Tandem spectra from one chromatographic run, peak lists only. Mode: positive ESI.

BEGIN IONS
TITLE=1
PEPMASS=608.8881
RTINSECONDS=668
90.9862 16
129.9992 16
133.0028 15
147.0857 15
158.9802 48
174.9651 17
197.9995 24
200.9721 97
226.9723 100
230.9593 17
242.9487 21
257.1009 16
265.9898 44
271.0231 17
336.9609 47
378.9539 27
413.3061 17
453.3087 15
END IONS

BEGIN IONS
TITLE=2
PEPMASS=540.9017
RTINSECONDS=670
123.1317 13
129.9951 12
135.0096 23
158.9753 25
174.9471 14
185.8961 13
200.9647 100
201.0386 10
226.9561 14
227.2143 13
242.9427 12
265.9765 26
266.9740 14
268.9483 12
310.9545 10
403.1956 10
471.3651 13
539.3652 10
END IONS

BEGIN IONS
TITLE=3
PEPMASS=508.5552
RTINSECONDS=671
200.9556 8
209.1154 7
218.9210 10
235.9512 8
237.0439 8
243.9480 8
284.3044 8
289.1539 8
302.2090 9
350.2891 7
368.3967 7
372.1229 8
373.1718 9
385.0915 7
443.3177 8
461.3700 8
506.3489 13
508.5559 100
END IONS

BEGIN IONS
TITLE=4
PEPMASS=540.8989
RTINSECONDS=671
129.9871 30
135.0006 9
158.9665 22
200.9560 100
203.0614 10
212.0642 11
226.9572 60
249.1071 10
265.9673 9
268.9403 12
292.9464 13
338.2805 11
379.9380 8
467.3226 15
495.9857 14
499.3555 12
501.3544 10
538.3822 10
END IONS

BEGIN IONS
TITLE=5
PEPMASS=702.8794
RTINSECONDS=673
158.9624 14
226.9516 100
294.9395 15
362.9275 38
430.9137 13
566.8810 5
END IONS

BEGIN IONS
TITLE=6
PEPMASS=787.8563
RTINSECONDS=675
158.9616 16
200.9472 26
226.9522 100
243.9353 18
283.1154 19
294.9479 27
336.9251 27
362.9346 72
364.9253 17
375.9414 17
447.8998 26
448.8743 18
473.9234 17
485.2244 20
515.8984 17
531.5399 21
540.8886 22
736.8513 23
END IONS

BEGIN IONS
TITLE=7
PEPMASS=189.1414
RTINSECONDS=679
108.9125 8
134.1098 100
135.1191 23
136.1127 10
142.0817 9
146.1146 8
147.1123 5
149.1355 31
150.1331 22
157.0990 10
158.1936 9
159.1093 28
160.1295 8
174.1342 10
174.1526 14
END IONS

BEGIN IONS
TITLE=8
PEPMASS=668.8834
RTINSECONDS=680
90.9843 9
135.0487 11
158.9605 26
226.9494 100
227.9501 9
249.1491 9
336.9156 10
362.9288 50
363.9335 15
414.2590 11
430.9147 48
432.9290 11
498.9023 31
556.8547 10
566.8895 22
567.8843 9
610.5049 10
634.8777 17
END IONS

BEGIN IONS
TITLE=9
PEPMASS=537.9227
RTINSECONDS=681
129.9863 100
130.9906 22
158.9603 29
197.9747 22
200.9531 72
226.9531 53
251.1416 14
253.2719 20
265.9561 49
266.9647 17
282.2887 15
336.9315 13
363.7816 16
366.9162 14
367.9233 14
381.1065 15
535.1707 17
535.3199 18
END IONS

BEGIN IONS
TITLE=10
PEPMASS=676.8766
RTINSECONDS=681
137.0544 19
158.9627 48
159.9668 19
200.9520 31
226.9482 42
265.9625 46
270.9818 19
336.9258 100
362.9252 25
363.9247 26
404.9125 33
430.8995 39
446.8987 21
447.8976 26
469.9256 22
472.9041 57
540.8810 20
541.2328 19
END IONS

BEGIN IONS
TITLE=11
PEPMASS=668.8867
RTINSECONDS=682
158.9625 25
226.9513 100
281.1794 9
293.1071 12
294.9397 16
362.9229 48
363.9221 10
398.0950 10
430.9130 34
431.9230 10
434.9049 10
498.8969 28
514.8103 9
516.8941 9
552.9301 10
566.8904 30
637.8900 12
665.6198 9
END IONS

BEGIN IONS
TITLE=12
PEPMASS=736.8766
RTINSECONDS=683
158.9635 13
176.1437 14
226.9493 100
265.9691 14
270.9877 12
294.9338 21
341.0457 11
362.9247 30
381.2961 12
430.9073 66
431.9229 16
437.2068 13
473.9091 13
498.9008 41
556.8535 14
634.8886 15
702.8736 22
703.8513 17
END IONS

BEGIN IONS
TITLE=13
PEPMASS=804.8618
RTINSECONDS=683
158.9623 26
217.1000 13
226.9509 100
362.9261 37
396.8764 11
430.9109 26
432.9178 11
446.8808 12
447.9080 10
485.9072 12
496.1739 14
498.8978 22
511.9508 11
566.8919 10
609.8890 10
634.8721 22
702.8543 11
770.8499 32
END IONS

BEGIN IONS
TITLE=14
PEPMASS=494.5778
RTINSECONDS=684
106.9532 70
156.9451 60
158.9615 100
175.9694 43
218.9219 61
220.8993 68
226.9463 79
252.9737 53
281.1357 62
302.1156 40
357.1495 100
365.1068 54
365.1448 43
441.7795 52
453.7818 42
457.7417 44
481.2244 46
492.5410 48
END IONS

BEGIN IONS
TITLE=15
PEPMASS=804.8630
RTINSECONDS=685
129.9898 18
158.9637 26
160.1501 19
174.9382 18
226.9505 100
227.9620 18
299.1029 25
355.2410 19
362.9293 64
430.9155 58
434.1115 17
439.2060 18
498.8946 31
505.1687 18
566.8861 70
624.8567 17
702.8597 31
770.8598 20
END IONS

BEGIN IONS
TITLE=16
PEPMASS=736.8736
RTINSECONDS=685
158.9633 31
226.9500 100
227.9530 13
244.9317 12
294.9355 20
328.8981 13
362.9289 38
400.2253 15
430.9124 50
431.9083 20
434.8899 18
494.5610 19
498.9009 40
566.8888 25
598.8604 13
634.8663 21
702.8574 23
703.8610 13
END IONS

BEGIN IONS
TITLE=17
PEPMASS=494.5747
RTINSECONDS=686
129.9874 45
158.9606 40
192.0969 54
216.9177 63
226.9523 100
243.9482 35
250.8946 28
265.9653 35
270.3127 52
277.1681 64
277.2576 42
279.1165 46
310.9162 40
334.8145 41
409.2576 43
424.1670 30
434.2106 41
492.3146 46
END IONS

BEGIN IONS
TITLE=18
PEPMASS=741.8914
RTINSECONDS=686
132.9861 15
159.9761 16
200.9494 36
226.8304 14
226.9502 70
265.9597 100
294.9345 19
304.9716 14
336.9253 27
337.9337 13
378.9167 15
403.0248 14
404.9139 42
430.9094 23
472.8921 22
491.9217 20
500.8964 14
566.9716 14
END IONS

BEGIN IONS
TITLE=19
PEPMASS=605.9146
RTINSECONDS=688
129.9820 13
158.9634 19
159.9692 10
197.9715 14
200.9505 100
206.0487 10
221.1186 11
226.9494 30
242.9260 9
265.9598 43
336.9224 36
340.3006 10
347.2230 11
352.8903 10
394.3002 10
466.8741 10
603.4099 17
603.4440 10
END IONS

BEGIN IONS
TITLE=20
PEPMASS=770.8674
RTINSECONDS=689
158.9625 29
226.9523 100
227.9539 8
265.9575 6
294.9408 18
362.9262 76
363.9273 10
430.9167 64
431.9173 7
498.9023 8
702.8710 4
END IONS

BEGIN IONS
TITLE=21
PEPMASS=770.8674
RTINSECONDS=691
158.9808 7
226.9763 100
227.9796 8
294.9695 13
362.9647 62
363.9679 11
430.9578 43
431.9630 5
566.9479 6
END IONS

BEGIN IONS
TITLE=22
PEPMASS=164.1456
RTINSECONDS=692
94.0805 11
103.0655 11
104.0640 10
106.0736 7
107.0824 9
110.0709 5
115.0691 12
119.0875 9
120.0931 42
121.1007 9
121.1598 6
134.1104 100
135.1178 74
136.1210 31
146.1139 14
148.1318 11
149.1369 21
150.1387 11
END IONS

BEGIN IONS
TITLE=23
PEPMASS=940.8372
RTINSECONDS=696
158.9639 24
226.8693 16
226.9527 100
227.9497 17
228.9536 17
294.9339 15
362.9292 65
363.9480 16
430.9089 35
434.3531 15
437.1961 20
498.9015 17
566.8878 31
566.9048 33
583.9030 17
702.8583 20
770.8555 15
771.8582 18
END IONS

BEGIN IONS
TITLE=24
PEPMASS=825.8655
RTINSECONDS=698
197.9728 20
216.9205 19
226.9537 100
336.9319 18
352.9020 22
362.9301 65
420.8888 17
430.9152 31
465.2342 17
473.9199 16
490.8972 19
498.8954 16
608.8752 30
609.8975 16
661.8494 17
673.9001 25
728.8156 17
744.8583 17
END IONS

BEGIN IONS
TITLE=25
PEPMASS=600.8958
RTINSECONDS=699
158.9670 57
174.9408 11
200.9553 11
226.9535 100
227.9566 27
229.9588 10
259.9151 13
294.9392 22
362.9323 52
371.0489 15
420.9087 11
430.9176 36
431.9214 11
474.9034 12
498.9003 19
501.8932 10
562.3265 10
566.9004 19
END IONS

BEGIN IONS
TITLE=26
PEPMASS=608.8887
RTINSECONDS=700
135.0009 13
158.9662 20
200.9523 70
226.9553 40
265.9649 34
294.9466 15
333.9497 18
336.9300 100
337.9299 12
338.9566 14
362.9289 22
401.9360 20
403.0328 16
404.9179 27
405.9267 13
430.9104 27
472.9081 15
606.4119 18
END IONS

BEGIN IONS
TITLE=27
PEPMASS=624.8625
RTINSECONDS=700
158.9617 59
200.9504 28
218.9195 24
226.9525 100
232.1054 15
245.8099 15
265.9685 15
268.1209 12
268.9479 14
270.9734 12
330.2342 12
366.9024 13
434.8929 15
502.8936 12
542.9086 13
558.0090 14
592.8368 12
593.9470 14
END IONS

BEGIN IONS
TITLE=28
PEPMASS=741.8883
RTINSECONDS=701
158.9644 45
197.9772 15
200.9506 41
226.9515 73
265.9593 100
266.0134 15
294.9416 14
333.9521 15
336.9273 14
355.2817 17
362.9239 48
369.2474 14
379.1839 14
401.9467 25
404.9377 23
409.0724 16
469.9333 22
472.9003 16
END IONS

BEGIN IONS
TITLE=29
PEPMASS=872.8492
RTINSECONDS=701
158.9605 20
226.9502 100
242.9339 15
249.1520 11
276.1169 15
289.2293 15
294.9415 12
401.9368 17
537.8907 15
566.8862 44
567.9005 13
609.4828 12
634.8666 23
667.8306 12
688.9168 12
702.8748 14
738.8677 13
838.8311 12
END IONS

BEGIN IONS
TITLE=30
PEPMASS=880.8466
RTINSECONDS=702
226.9486 100
242.9246 19
244.9264 19
259.9157 20
265.9601 19
294.9386 18
362.9231 52
404.9228 18
430.9185 25
469.9195 19
471.9411 18
472.9034 20
540.8837 19
608.8925 74
609.0448 18
610.9189 25
656.1302 19
744.8560 25
END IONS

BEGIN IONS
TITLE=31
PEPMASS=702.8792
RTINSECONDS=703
158.9632 10
226.9499 100
227.9513 5
294.9369 16
362.9240 28
430.9107 17
END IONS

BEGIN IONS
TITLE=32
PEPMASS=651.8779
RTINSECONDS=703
158.9640 49
174.9347 18
175.9488 23
200.9492 18
226.9496 100
242.9216 43
243.9385 30
304.1941 18
310.9310 19
314.9826 17
362.9229 25
386.8609 18
401.9245 20
430.9101 20
447.0481 23
461.3542 19
464.8938 18
466.2274 17
END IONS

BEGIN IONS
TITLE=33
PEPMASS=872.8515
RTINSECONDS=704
158.9612 41
159.9708 18
226.9485 81
232.9038 20
267.1118 15
362.9172 29
430.9125 100
566.9373 16
567.8807 17
598.8286 20
600.8619 15
608.8674 15
626.8514 17
634.8832 23
702.8774 42
703.8536 16
736.0576 15
770.8287 45
END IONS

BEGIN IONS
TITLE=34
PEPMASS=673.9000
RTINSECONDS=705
129.9894 12
158.9620 23
163.0769 18
174.9300 15
197.9972 14
200.9502 52
226.9500 100
242.9230 20
264.9207 14
265.9591 92
294.9347 12
311.3018 11
333.9732 19
336.9299 25
362.9202 32
402.9441 15
404.1635 16
582.8728 16
END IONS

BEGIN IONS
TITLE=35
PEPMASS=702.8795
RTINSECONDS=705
158.9620 15
226.9503 100
294.9383 11
362.9240 31
430.9140 12
498.8970 5
END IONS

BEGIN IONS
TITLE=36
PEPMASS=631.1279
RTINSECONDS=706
158.9625 33
183.0238 4
215.0679 4
216.9219 6
226.9503 100
229.0809 4
265.9716 4
294.9302 8
352.9023 6
362.9248 17
430.9051 9
END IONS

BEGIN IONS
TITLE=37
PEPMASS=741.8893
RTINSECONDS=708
158.9675 23
197.9788 19
200.9454 36
226.9488 100
265.9581 69
268.9296 18
280.9919 18
294.9367 20
332.9130 18
336.9268 62
362.9261 32
369.1982 19
401.9372 34
404.9090 27
430.9148 37
443.9569 20
469.9248 22
582.8624 27
END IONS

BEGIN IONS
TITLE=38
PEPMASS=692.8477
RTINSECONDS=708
131.8731 14
176.0695 14
200.9556 18
216.9227 14
218.9125 14
226.9498 100
242.9216 18
294.9336 14
298.9652 15
367.8915 16
378.9016 14
404.9012 17
412.3802 19
420.8853 29
421.9202 18
426.8482 14
430.9084 18
437.1730 15
END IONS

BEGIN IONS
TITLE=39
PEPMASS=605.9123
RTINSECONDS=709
129.9853 54
158.9628 70
189.0231 21
197.9721 21
200.9503 100
226.9525 70
262.1917 18
264.9802 15
265.9607 65
266.9763 16
268.9604 16
285.1779 15
294.9360 27
336.9309 18
352.9009 15
371.1516 18
404.9379 15
550.6063 15
END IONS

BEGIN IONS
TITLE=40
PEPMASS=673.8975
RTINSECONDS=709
90.9747 11
158.9588 9
197.9771 9
200.9523 49
201.9579 11
226.9489 100
226.9861 9
230.9225 11
244.9725 16
265.9614 46
329.2452 9
333.9334 10
336.9210 31
337.9216 11
362.9315 12
371.8804 10
446.0021 10
469.9230 9
END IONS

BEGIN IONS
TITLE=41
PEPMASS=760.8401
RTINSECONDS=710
158.9618 58
200.9498 39
207.9586 20
216.9235 26
226.9496 100
228.9644 20
242.9244 19
294.9326 37
336.9247 27
352.8973 38
353.9054 21
362.9270 18
393.3062 27
420.8885 22
430.9241 29
498.8815 20
540.8900 20
570.8869 23
END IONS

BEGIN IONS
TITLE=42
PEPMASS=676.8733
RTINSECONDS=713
200.9464 30
226.9502 100
265.9665 63
268.9354 30
294.9382 24
336.9245 67
362.9231 55
404.9223 47
430.9111 29
431.9936 26
465.2342 26
469.9315 30
472.9059 32
498.8930 24
540.3826 25
540.8893 28
634.8849 31
674.5451 27
END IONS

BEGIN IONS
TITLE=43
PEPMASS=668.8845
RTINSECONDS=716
158.9614 44
159.9713 12
226.9513 100
227.9580 20
242.9320 12
294.9403 34
309.2196 13
362.9290 49
370.2040 11
430.9199 52
498.9002 10
499.9130 13
558.8649 10
566.8930 17
568.9407 10
634.8842 26
638.9854 11
667.3647 10
END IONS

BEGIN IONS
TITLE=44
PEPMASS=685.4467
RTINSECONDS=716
90.9772 7
120.9875 9
158.9639 14
197.9715 8
226.9509 28
243.9443 7
248.1964 9
256.8841 7
263.1194 7
266.9717 7
336.9323 8
404.9088 11
540.9395 7
542.9178 8
547.3554 8
549.3314 8
592.8028 8
685.4395 100
END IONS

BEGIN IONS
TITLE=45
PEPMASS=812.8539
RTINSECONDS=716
135.1034 16
150.1277 100
151.1304 14
158.9642 15
226.9540 43
362.9322 9
430.9145 11
446.8884 7
469.9261 18
472.9088 15
474.8836 7
537.8971 12
537.9310 10
540.8949 21
566.8928 9
605.9043 7
676.8540 13
721.8324 8
END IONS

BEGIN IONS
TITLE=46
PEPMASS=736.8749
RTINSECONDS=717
124.0515 15
226.9516 100
227.9566 23
294.9410 20
297.0091 13
362.9240 94
415.1967 15
420.8976 16
430.9167 35
469.9192 17
498.9038 50
500.9093 17
529.8726 14
566.8899 27
634.8772 46
697.1078 17
702.8690 24
734.5862 15
END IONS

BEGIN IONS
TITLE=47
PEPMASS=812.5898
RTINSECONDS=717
135.1074 8
150.1274 100
151.1292 24
159.9699 6
226.9514 16
265.9590 8
268.9380 6
294.9366 4
333.9474 4
336.9243 6
362.9249 9
401.9457 5
404.9211 5
430.9185 7
498.9052 6
515.8728 5
END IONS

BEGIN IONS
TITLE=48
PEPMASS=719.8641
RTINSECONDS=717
120.0020 16
158.9659 49
174.9370 13
226.9503 100
227.9576 13
243.9427 24
294.9426 18
309.9824 15
310.9167 19
311.9284 25
362.9348 23
379.9135 14
380.9164 17
382.0720 15
430.9152 45
458.2384 15
529.0117 13
618.8113 14
END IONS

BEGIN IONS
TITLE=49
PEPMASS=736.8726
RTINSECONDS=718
158.9652 32
226.9528 100
275.8882 14
296.9390 10
362.9261 37
363.9291 15
420.8914 11
430.9160 61
498.9020 26
530.8553 12
540.9080 10
566.8784 27
567.8740 17
568.9321 14
621.2711 11
634.8810 15
634.9426 14
702.8686 24
END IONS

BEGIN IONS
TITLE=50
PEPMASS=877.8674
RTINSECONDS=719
158.9612 19
216.0896 19
217.1029 100
218.1102 19
219.1046 19
226.9523 61
265.9531 28
294.9369 30
336.9370 32
430.9145 54
469.9298 59
470.9419 20
472.8969 25
498.9231 20
537.9020 19
540.8793 33
634.8789 21
702.8436 21
END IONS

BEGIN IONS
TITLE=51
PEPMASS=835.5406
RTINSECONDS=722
158.9643 9
173.0765 63
174.0778 6
226.9496 63
294.9378 17
362.9228 47
363.9313 10
401.9211 5
430.9099 100
431.9234 8
498.8990 28
498.9853 5
556.8546 6
558.8523 5
566.8855 22
634.8547 7
702.8658 9
768.7760 6
END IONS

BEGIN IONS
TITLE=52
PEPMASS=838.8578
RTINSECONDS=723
158.9634 26
173.0760 18
174.0791 8
226.9488 87
227.9520 10
294.9349 23
362.9254 63
363.9281 10
430.9099 100
431.9207 14
432.9230 8
498.8976 28
499.9048 18
500.8856 7
566.8784 26
634.8688 6
686.4304 6
702.8563 11
END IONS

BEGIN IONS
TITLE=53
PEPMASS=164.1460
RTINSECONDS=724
88.9995 10
93.0705 16
106.0634 15
118.0466 15
119.0651 14
120.0791 31
121.0875 20
131.0717 18
132.0807 15
134.0942 100
134.1259 12
135.1005 86
136.0952 16
137.1024 13
146.1055 12
148.1158 65
149.1169 22
END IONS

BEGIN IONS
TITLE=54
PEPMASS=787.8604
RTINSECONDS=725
200.9513 29
226.9502 100
243.9352 18
245.9910 18
310.9116 16
311.9235 14
313.9337 14
336.9321 22
362.9220 63
364.9264 15
378.8938 24
430.9045 18
446.8932 25
447.8952 27
448.8963 14
472.9196 14
556.8604 20
719.4462 14
END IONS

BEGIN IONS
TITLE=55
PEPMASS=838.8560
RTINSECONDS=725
158.9621 15
173.0768 17
226.9487 100
294.9359 18
298.0258 5
362.9228 60
363.9209 6
430.9113 90
431.9157 9
498.8980 35
499.9028 13
499.9741 5
566.8806 23
575.8337 5
582.8707 5
634.8735 8
702.8541 12
770.8484 5
END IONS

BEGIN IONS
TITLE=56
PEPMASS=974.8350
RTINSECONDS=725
158.9657 19
226.2459 10
226.9510 62
227.9464 11
242.9231 12
294.9308 16
314.3008 10
362.9274 38
363.9369 13
430.9133 100
431.9127 12
432.9146 12
498.8962 83
566.8890 56
567.8867 11
634.8649 35
702.8634 42
906.7900 11
END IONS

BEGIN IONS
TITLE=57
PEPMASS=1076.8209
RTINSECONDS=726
226.9500 100
286.9507 11
310.9158 13
362.9276 16
413.1232 12
478.3020 11
618.5728 12
658.9380 11
803.8342 11
839.8505 16
872.8124 15
908.2492 13
938.9292 11
939.9744 11
940.8430 16
1005.3048 11
1043.7477 12
1076.8101 15
END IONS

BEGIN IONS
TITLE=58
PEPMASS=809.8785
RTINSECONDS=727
106.0615 23
150.1250 51
158.9626 48
200.9574 17
226.9496 100
228.9514 17
265.9587 19
294.9416 24
336.9293 37
362.9197 41
393.2795 17
420.8859 15
430.9164 40
467.1258 18
651.8599 17
709.1340 16
719.8159 17
731.8639 16
END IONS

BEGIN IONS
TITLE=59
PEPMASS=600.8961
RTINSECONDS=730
109.9793 9
158.9628 44
226.9509 100
276.9331 11
294.9409 16
330.9660 9
331.9733 10
362.9267 44
363.9333 10
396.9832 10
430.9143 45
431.0032 10
431.9191 10
434.8833 9
465.2231 13
474.8884 12
498.9015 23
498.9526 10
END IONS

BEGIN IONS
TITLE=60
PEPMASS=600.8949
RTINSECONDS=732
158.9649 26
200.9525 7
226.9525 100
227.9554 15
242.9212 8
259.9121 7
263.1241 8
265.2267 7
294.9442 25
295.9385 8
296.9460 8
362.9255 31
366.8929 8
381.1916 8
430.9098 76
463.1915 10
498.9020 24
566.8898 16
END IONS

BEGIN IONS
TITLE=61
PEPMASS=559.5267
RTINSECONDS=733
158.9636 68
206.8893 34
216.9229 100
217.9223 29
218.9221 28
218.9487 39
219.0900 25
226.9463 60
231.0590 28
243.9428 26
288.1671 40
294.9362 28
298.9109 35
317.1065 39
336.9239 34
420.8885 26
492.7933 32
512.4108 27
END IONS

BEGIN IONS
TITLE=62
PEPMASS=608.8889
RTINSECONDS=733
158.9622 28
200.9487 30
226.9508 100
265.9592 31
270.9848 19
279.9792 16
294.9465 19
336.9291 58
337.9198 20
362.9259 29
379.9088 19
401.9372 44
402.9303 16
404.9094 25
430.9077 40
446.8772 19
472.9266 31
475.1365 16
END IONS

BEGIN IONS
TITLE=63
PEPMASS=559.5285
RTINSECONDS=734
135.0024 18
135.0510 16
158.9619 32
216.9195 16
218.1192 22
226.9515 100
227.9508 18
267.7025 15
281.9511 18
288.1572 18
291.1888 16
291.2228 15
294.9502 23
298.9121 31
343.1306 15
352.8904 26
362.9167 15
366.8933 18
END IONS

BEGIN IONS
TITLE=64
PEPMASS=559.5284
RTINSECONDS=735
90.9766 26
158.9647 90
159.9644 25
217.9223 27
218.9230 30
226.9523 100
299.9343 25
352.8886 27
366.9004 29
367.8817 23
381.2878 24
420.8711 26
421.1619 28
422.8791 26
465.2421 30
476.9786 30
526.3084 33
557.3438 28
END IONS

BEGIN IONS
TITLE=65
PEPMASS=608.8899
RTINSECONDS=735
158.9652 15
200.9516 45
226.9510 36
242.9243 22
265.9641 29
267.0779 15
268.9344 25
270.9491 15
336.9290 100
362.9301 23
401.9511 18
404.9181 18
447.8920 15
472.8839 18
502.8698 14
511.9164 15
515.9183 15
518.8608 17
END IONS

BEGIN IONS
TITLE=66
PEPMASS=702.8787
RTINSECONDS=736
158.9640 11
226.9516 100
227.9532 5
294.9389 21
362.9258 32
430.9123 12
498.9026 6
END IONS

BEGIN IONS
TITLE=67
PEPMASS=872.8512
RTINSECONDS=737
158.9637 22
226.9515 100
227.9516 11
294.9385 15
362.9270 27
430.9145 31
431.9146 12
498.9002 21
566.8889 16
605.9120 11
634.8742 33
673.9016 11
702.8657 17
703.8647 13
739.7832 11
770.8612 16
838.8473 12
838.8610 12
END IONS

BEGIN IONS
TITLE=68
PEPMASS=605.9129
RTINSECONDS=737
68.8917 21
129.9854 39
158.9612 20
197.9750 44
200.9520 76
208.0739 15
216.9132 15
226.9513 100
235.1313 15
242.9201 16
265.9639 79
294.9439 14
297.0703 15
325.1604 20
336.9289 19
370.8731 14
393.3138 14
559.3335 17
END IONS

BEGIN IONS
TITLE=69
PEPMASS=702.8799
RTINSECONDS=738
158.9630 8
226.9504 79
294.9377 19
362.9276 82
363.9234 5
430.9160 100
431.9195 15
432.9279 8
498.9003 24
499.9052 6
566.8942 14
634.8753 9
END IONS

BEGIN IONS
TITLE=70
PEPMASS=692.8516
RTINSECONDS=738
129.9861 13
158.9614 35
200.9487 22
216.9249 16
226.9504 100
228.9652 11
286.9431 12
352.9027 26
353.1943 13
362.9173 15
366.9107 14
404.9302 11
430.9161 18
467.0348 13
472.8962 20
502.8931 14
522.7405 12
638.8526 11
END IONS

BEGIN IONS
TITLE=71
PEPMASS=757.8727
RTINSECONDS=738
226.9504 100
284.0679 19
336.9252 15
362.9347 45
369.1087 15
404.9117 28
406.9367 19
420.8845 15
472.9025 16
498.9034 23
540.8779 20
556.8588 15
582.8564 16
608.8919 19
634.8701 21
673.8843 15
744.8883 15
755.4355 32
END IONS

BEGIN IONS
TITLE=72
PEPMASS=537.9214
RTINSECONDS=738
106.9496 17
129.9875 37
130.9932 21
158.9629 60
197.9780 21
200.9536 39
201.9504 20
226.9522 58
228.9564 17
243.9469 19
265.9620 100
266.9678 19
282.2800 17
299.2955 29
337.8537 23
396.4028 26
448.2262 16
497.2720 17
END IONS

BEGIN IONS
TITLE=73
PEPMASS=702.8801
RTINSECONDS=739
158.9639 12
226.9522 100
227.9553 5
294.9390 14
362.9286 46
430.9163 18
431.9233 9
END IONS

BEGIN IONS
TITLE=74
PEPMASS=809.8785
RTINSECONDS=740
90.9790 16
158.9658 52
200.9539 25
226.9509 100
227.9516 24
265.9612 70
277.1638 15
336.9274 50
362.9200 30
369.0823 19
401.9341 30
404.9185 22
421.8905 16
430.9168 24
469.9275 35
472.8936 28
473.0198 15
711.1396 15
END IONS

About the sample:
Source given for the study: Scleractinia
MS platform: maXis
Preparation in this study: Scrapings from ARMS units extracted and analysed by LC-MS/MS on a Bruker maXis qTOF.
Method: maXis qTOF LC-MS
Setting: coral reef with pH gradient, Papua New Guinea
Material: ARMS unit scrapings
Project: Papua New Guinea pH gradient ARMS
Keywords: marine, coral, ARMS
